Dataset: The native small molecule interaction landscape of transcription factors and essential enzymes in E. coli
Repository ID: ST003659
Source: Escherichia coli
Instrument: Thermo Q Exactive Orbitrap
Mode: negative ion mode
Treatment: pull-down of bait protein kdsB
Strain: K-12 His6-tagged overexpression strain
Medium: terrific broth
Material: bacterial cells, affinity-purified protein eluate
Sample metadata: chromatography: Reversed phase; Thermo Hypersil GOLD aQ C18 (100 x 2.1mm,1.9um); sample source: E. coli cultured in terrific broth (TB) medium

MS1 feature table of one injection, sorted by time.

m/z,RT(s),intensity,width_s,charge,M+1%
351.860,313,2.5e4,28,-,-
166.992,313,2.3e4,8,-,-
165.003,313,2.3e4,190,-,-
128.070,313,2.2e4,271,-,-
172.974,313,2.1e4,193,-,-
269.078,313,1.9e4,34,-,-
201.039,313,1.9e4,43,-,-
131.053,313,1.9e4,276,-,-
307.139,313,1.8e4,18,-,-
359.171,313,1.8e4,33,-,-
311.150,313,1.7e4,55,-,-
271.082,313,1.5e4,9,-,-
194.988,313,1.4e4,17,-,-
290.893,314,3.1e4,36,-,-
294.831,314,2.9e4,10,-,-
193.035,314,2.1e4,89,-,-
195.138,314,2.1e4,216,-,-
196.894,314,2.1e4,10,-,-
285.170,314,1.6e4,20,-,-
218.851,314,1.6e4,18,-,-
193.050,314,1.4e4,17,-,-
197.902,315,3.2e4,67,-,-
327.145,315,1.6e4,52,-,-
116.042,315,1.4e4,18,-,-
215.009,315,1.4e4,17,-,-
211.060,315,1.4e4,18,-,-
217.853,317,7.2e4,24,-,-
178.843,317,2.9e4,28,-,-
169.069,317,1.7e4,29,-,-
133.065,317,1.6e4,19,-,-
207.102,317,1.4e4,15,-,-
256.846,318,5.1e4,20,-,-
214.859,318,3.3e4,20,-,-
114.055,318,3.1e4,334,-,-
209.118,318,1.8e4,101,-,-
156.920,319,5.8e4,65,-,-
180.841,319,3.1e4,25,-,-
300.018,319,2.8e4,48,-,-
368.871,319,2.4e4,27,-,-
278.828,319,1.9e4,20,-,-
340.794,319,1.9e4,14,-,-
359.207,319,1.7e4,5,-,-
201.149,319,1.6e4,22,-,-
355.340,319,1.3e4,6,-,-
240.087,321,5.8e4,15,-,-
316.847,321,1.7e4,8,-,-
297.170,321,1.5e4,13,-,-
163.079,321,1.5e4,18,-,-
300.810,322,2.0e4,19,-,-
119.052,323,1.2e5,46,-,-
138.909,323,2.5e4,46,-,-
343.139,323,1.9e4,41,-,-
117.044,323,1.8e4,11,-,-
251.128,323,1.7e4,13,-,-
149.096,323,1.4e4,9,-,-
237.134,324,2.0e4,32,-,-
149.079,324,1.3e4,8,-,-
112.998,326,3.0e4,339,-,-
242.103,326,1.6e4,8,-,-
178.902,327,8.9e4,57,-,-
177.055,327,1.9e4,252,-,-
144.102,327,1.8e4,14,-,-
112.039,328,4.1e4,382,-,-
137.891,328,2.9e4,44,-,-
176.894,328,2.6e4,56,-,-
275.150,328,1.8e4,50,-,-
194.833,328,1.7e4,18,-,-
125.899,329,6.8e4,19,-,-
285.207,329,2.3e4,6,-,-
233.190,329,1.8e4,46,-,-
210.040,331,1.9e4,42,-,-
269.078,331,1.8e4,31,-,-
324.859,331,1.7e4,13,-,-
305.124,331,1.6e4,19,-,-
262.852,331,1.6e4,28,-,-
311.186,332,1.3e5,8,-,-
179.074,332,1.1e5,6,-,-
215.164,332,6.4e4,8,-,-
193.035,332,1.9e4,13,-,-
209.154,332,1.4e4,13,-,-
221.066,333,1.9e4,48,-,-
150.956,333,1.8e4,25,-,-
218.895,333,1.7e4,23,-,-
244.874,335,5.8e4,52,-,-
284.867,335,4.7e4,44,-,-
166.956,335,2.2e4,32,-,-
194.988,335,1.5e4,17,-,-
158.992,336,2.3e4,127,-,-
143.914,336,1.9e4,190,-,-
196.024,336,1.7e4,18,-,-
154.964,336,1.4e4,27,-,-
204.087,337,1.6e4,20,-,-
277.144,338,6.9e4,6,-,-
150.008,338,2.8e4,50,-,-
140.977,338,2.8e4,41,-,-
144.974,338,1.9e4,28,-,-
109.028,338,1.7e4,9,-,-
180.102,338,1.6e4,8,-,-
233.066,338,1.3e4,11,-,-
207.102,340,1.8e4,9,-,-
184.967,341,4.2e4,41,-,-
299.186,341,2.6e4,33,-,-
250.144,341,1.8e4,53,-,-
253.082,341,1.7e4,20,-,-
237.134,341,1.6e4,8,-,-
256.926,342,1.8e4,24,-,-
122.966,343,6.8e4,42,-,-
190.954,343,2.9e4,45,-,-
226.006,343,1.8e4,39,-,-
224.915,343,1.7e4,38,-,-
297.170,343,1.5e4,15,-,-
244.985,345,1.2e5,14,-,-
334.896,345,7.6e4,32,-,-
180.988,345,7.3e4,18,-,-
390.831,345,3.4e4,32,-,-
350.839,345,2.5e4,34,-,-
456.803,345,2.0e4,31,-,-
174.949,345,1.6e4,29,-,-
293.175,345,1.5e4,29,-,-
160.083,346,4.6e4,19,-,-
506.831,347,1.7e4,15,-,-
157.013,349,1.8e4,56,-,-
400.867,350,5.2e4,28,-,-
296.919,350,1.8e4,19,-,-
189.127,350,1.7e4,34,-,-
230.945,350,1.6e4,5,-,-
118.941,350,1.4e4,24,-,-
150.956,350,1.3e4,9,-,-
294.903,351,3.7e4,34,-,-
161.063,352,2.7e4,67,-,-
147.080,352,2.4e4,22,-,-
254.103,352,2.3e4,10,-,-
163.078,352,1.9e4,24,-,-
359.171,352,1.5e4,8,-,-
188.938,354,6.3e4,41,-,-
125.899,354,6.2e4,10,-,-
440.860,354,2.9e4,27,-,-
269.176,354,1.8e4,64,-,-
287.150,354,1.5e4,13,-,-
271.082,354,1.5e4,9,-,-
270.215,354,1.5e4,11,-,-
145.068,354,1.5e4,18,-,-
341.197,355,1.6e4,13,-,-
135.047,356,1.7e4,23,-,-
121.031,357,1.9e4,24,-,-
149.079,357,1.5e4,11,-,-
237.113,359,3.2e4,40,-,-
293.124,359,1.8e4,5,-,-
137.096,359,1.7e4,19,-,-
281.139,359,1.6e4,11,-,-
175.087,360,2.5e4,10,-,-
174.961,360,1.8e4,8,-,-
271.191,361,4.0e4,11,-,-
181.050,361,1.9e4,111,-,-
212.092,361,1.8e4,32,-,-
223.097,361,1.5e4,14,-,-
271.228,361,1.4e4,17,-,-
173.956,364,1.2e5,181,-,-
125.899,364,7.7e4,16,-,-
155.946,364,7.3e4,127,-,-
193.035,364,2.1e4,41,-,-
302.985,364,1.9e4,41,-,-
226.108,364,1.8e4,38,-,-
180.998,364,1.5e4,11,-,-
139.050,365,2.1e4,280,-,-
234.932,365,2.0e4,50,-,-
221.066,365,1.9e4,29,-,-
257.239,365,1.8e4,24,-,-
133.065,365,1.7e4,28,-,-
433.244,366,2.0e4,11,-,-
166.993,369,5.4e4,9,-,-
168.102,369,1.7e4,17,-,-
210.113,369,1.7e4,13,-,-
230.985,370,1.1e5,10,-,-
270.207,370,6.1e4,5,-,-
163.024,370,4.2e4,169,-,-
144.073,370,1.5e4,9,-,-
118.997,371,3.5e4,45,-,-
350.860,373,1.2e5,40,-,-
235.953,373,8.8e4,31,-,-
327.181,373,8.6e4,8,-,-
191.019,373,7.8e4,25,-,-
135.029,373,7.0e4,110,-,-
205.071,373,5.7e4,132,-,-
208.934,373,4.8e4,41,-,-
313.931,373,4.5e4,29,-,-
191.055,373,4.4e4,229,-,-
175.024,373,3.4e4,144,-,-
146.992,373,3.1e4,147,-,-
171.977,373,3.0e4,183,-,-
151.987,373,2.9e4,198,-,-
368.870,373,2.7e4,13,-,-
297.170,373,2.5e4,77,-,-
403.197,373,2.4e4,6,-,-
157.013,373,2.3e4,41,-,-
181.013,373,2.0e4,23,-,-
195.050,373,2.0e4,15,-,-
201.149,373,1.9e4,10,-,-
174.048,373,1.9e4,42,-,-
212.092,373,1.9e4,9,-,-
